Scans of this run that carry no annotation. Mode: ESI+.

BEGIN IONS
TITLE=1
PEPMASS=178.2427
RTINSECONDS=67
157.997 116
158.935 999
159.954 31
160.937 26
161.959 52
175.867 27
END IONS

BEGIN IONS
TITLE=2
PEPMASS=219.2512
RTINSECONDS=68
119.989 280
129.061 532
131.008 301
135.083 332
143.117 454
171.928 300
177.017 514
198.968 542
201.079 999
203.010 707
209.042 363
216.986 365
END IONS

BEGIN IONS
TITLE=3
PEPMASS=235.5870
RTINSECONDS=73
105.135 147
131.136 330
133.073 178
136.076 111
139.115 134
151.080 230
157.089 290
159.138 999
163.058 114
175.103 884
176.087 459
179.157 352
185.063 371
188.067 117
189.098 937
189.972 419
191.079 805
193.062 619
193.857 111
202.034 110
203.075 824
207.031 728
208.781 145
216.122 413
217.138 420
217.921 164
219.019 608
221.072 113
END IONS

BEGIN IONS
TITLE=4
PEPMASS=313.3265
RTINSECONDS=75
109.142 953
123.135 999
133.119 271
156.027 392
159.092 540
208.991 333
225.844 581
229.173 400
239.123 642
250.203 298
253.303 344
255.094 451
257.215 961
267.168 552
268.001 284
272.086 549
277.100 452
286.102 440
292.919 324
293.134 421
294.096 883
295.032 524
296.064 720
298.990 290
299.991 306
308.336 267
308.803 270
311.290 274
END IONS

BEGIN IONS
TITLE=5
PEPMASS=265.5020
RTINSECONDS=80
100.871 82
110.122 417
119.966 64
121.073 65
128.137 125
149.117 124
156.124 104
163.160 154
165.147 66
166.073 462
168.000 75
178.157 525
192.037 71
204.051 61
205.113 84
206.132 185
220.161 65
227.016 85
228.130 63
234.073 999
234.987 84
237.200 457
241.959 62
245.203 299
246.135 100
247.154 670
248.091 252
250.022 72
END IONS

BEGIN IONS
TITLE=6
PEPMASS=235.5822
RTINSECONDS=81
105.091 173
119.041 151
131.098 322
135.968 101
144.043 159
147.075 318
151.163 126
157.065 373
159.124 999
160.027 127
161.116 175
175.127 834
176.076 423
176.999 107
179.108 163
180.944 108
185.100 373
189.116 799
189.990 534
191.091 562
193.027 168
203.055 678
205.921 129
207.086 443
216.068 193
217.103 395
218.995 487
219.995 175
END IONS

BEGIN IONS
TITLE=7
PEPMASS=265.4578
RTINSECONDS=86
110.083 648
122.044 75
123.113 57
128.050 145
154.051 56
155.968 75
156.834 77
163.011 109
166.026 359
178.098 255
185.239 57
189.991 91
192.097 131
194.116 59
203.104 71
206.098 160
218.997 131
220.027 88
220.991 54
234.033 999
235.008 71
235.198 63
237.112 473
245.223 384
245.935 77
246.190 68
247.092 334
248.157 218
END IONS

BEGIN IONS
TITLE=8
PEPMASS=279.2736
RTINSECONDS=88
109.111 173
121.077 124
123.150 149
135.065 350
145.081 105
149.058 195
151.171 148
153.086 107
163.060 124
177.138 175
178.043 97
180.072 163
181.053 148
205.076 104
206.953 89
208.119 318
218.992 999
220.005 122
223.083 100
233.188 148
235.224 144
243.195 174
244.858 102
251.846 99
252.734 152
259.193 228
260.084 242
261.073 305
END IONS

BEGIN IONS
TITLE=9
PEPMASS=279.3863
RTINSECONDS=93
121.139 111
123.143 121
125.044 134
149.063 74
151.166 98
163.167 80
165.173 173
177.045 179
189.109 191
191.055 74
207.025 78
208.069 253
209.152 78
219.002 999
220.011 202
221.146 76
233.066 112
233.943 218
238.229 81
243.229 129
249.169 155
252.243 77
256.117 76
259.191 73
261.051 381
262.165 91
264.310 66
273.241 139
END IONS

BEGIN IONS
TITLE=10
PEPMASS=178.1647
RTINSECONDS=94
135.027 24
147.993 51
150.092 138
151.878 30
157.947 71
158.934 999
159.905 132
160.920 36
165.928 36
END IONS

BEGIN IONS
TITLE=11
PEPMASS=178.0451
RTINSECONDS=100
157.998 149
158.938 999
160.007 66
160.855 45
161.050 56
END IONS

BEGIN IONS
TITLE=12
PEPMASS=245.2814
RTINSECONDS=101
116.114 169
120.053 512
123.057 144
129.959 166
135.066 231
145.107 117
147.083 209
171.794 132
180.983 211
187.098 241
199.049 152
200.211 181
203.143 264
207.104 484
211.014 254
215.146 186
215.875 212
216.047 280
217.154 371
221.914 138
225.166 999
225.816 209
227.026 306
229.964 183
END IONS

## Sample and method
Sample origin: Fungi
MS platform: amaZon X
Preparation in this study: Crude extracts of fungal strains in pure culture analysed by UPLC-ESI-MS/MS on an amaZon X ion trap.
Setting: root endosphere isolate
Method: UPLC-ESI-MS/MS, amaZon X
Material: crude extract of pure fungal culture
Data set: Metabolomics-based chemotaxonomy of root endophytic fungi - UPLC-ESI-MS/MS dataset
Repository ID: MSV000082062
